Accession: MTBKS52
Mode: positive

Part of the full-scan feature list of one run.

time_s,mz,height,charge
76,141.963,9.2e1,-
76,837.110,7.1e0,-
76,298.987,6.1e0,-
77,275.998,3.3e1,-
77,182.979,1.4e1,-
77,149.959,1.2e1,-
78,128.955,1.8e1,-
79,161.098,8.9e1,-
79,130.973,3.2e1,-
79,102.059,7.1e0,-
79,115.041,1.7e1,-
80,113.983,9.1e0,-
81,141.966,8.6e1,-
81,148.065,4.0e1,-
82,130.061,2.0e1,-
82,111.031,1.9e1,-
82,347.943,2.7e1,-
83,179.057,2.1e1,-
83,143.042,3.7e1,-
83,542.123,8.1e0,-
84,147.074,1.6e1,-
84,231.013,2.9e1,-
84,236.953,7.1e0,-
85,433.983,9.1e0,-
86,143.967,1.1e1,-
86,133.034,3.3e1,-
86,134.045,1.6e1,-
87,179.058,5.9e1,-
89,664.118,9.5e1,-
89,433.016,3.6e1,-
89,123.055,3.1e1,-
89,243.986,3.0e1,-
89,141.023,7.7e1,-
90,405.982,6.3e1,-
90,150.088,4.1e0,-
91,147.038,7.3e1,-
91,409.023,6.9e1,-
91,588.044,1.8e1,-
91,248.044,3.1e1,-
91,407.055,2.3e1,-
92,201.956,2.7e1,-
93,166.086,1.7e1,-
93,158.006,1.3e1,-
93,185.022,7.1e0,-
93,114.981,1.4e1,-
94,365.127,3.0e1,-
95,383.076,5.1e0,-
95,130.014,5.7e0,-
95,102.016,5.1e0,-
96,381.089,2.3e1,-
96,145.931,7.1e0,-
96,179.063,5.1e0,-
97,143.965,2.0e1,-
97,193.954,6.4e0,-
97,428.042,6.1e0,-
98,120.062,4.2e0,-
98,140.995,9.1e0,-
99,117.934,8.1e0,-
99,162.072,4.1e0,-
102,182.088,6.5e1,-
102,142.973,1.1e1,-
102,183.096,9.1e0,-
102,371.163,5.1e0,-
104,114.979,1.8e1,-
105,139.971,1.1e1,-
105,107.950,5.8e0,-
106,102.093,9.1e0,-
107,139.040,1.8e1,-
107,190.069,1.8e1,-
108,114.968,1.5e1,-
108,512.104,6.1e0,-
108,147.043,5.1e0,-
109,130.972,4.9e1,-
109,113.968,2.2e1,-
110,111.033,2.5e1,-
111,128.953,2.5e1,-
111,117.933,7.1e0,-
112,113.963,2.2e1,-
113,147.048,4.2e1,-
114,128.964,1.5e1,-
115,316.082,9.1e0,-
116,186.971,3.6e1,-
116,358.992,8.9e0,-
116,226.008,7.2e0,-
117,139.969,7.1e0,-
119,121.068,1.0e1,-
120,141.965,8.8e1,-
120,149.970,1.4e1,-
121,230.163,8.1e0,-
121,141.015,3.0e0,-
122,113.964,2.4e1,-
123,185.982,7.4e0,-
124,259.074,7.1e0,-
124,141.966,7.2e1,-
124,234.961,7.1e0,-
125,117.936,1.0e1,-
125,241.159,2.8e1,-
126,130.020,1.0e1,-
127,130.971,6.5e1,-
127,159.969,1.5e1,-
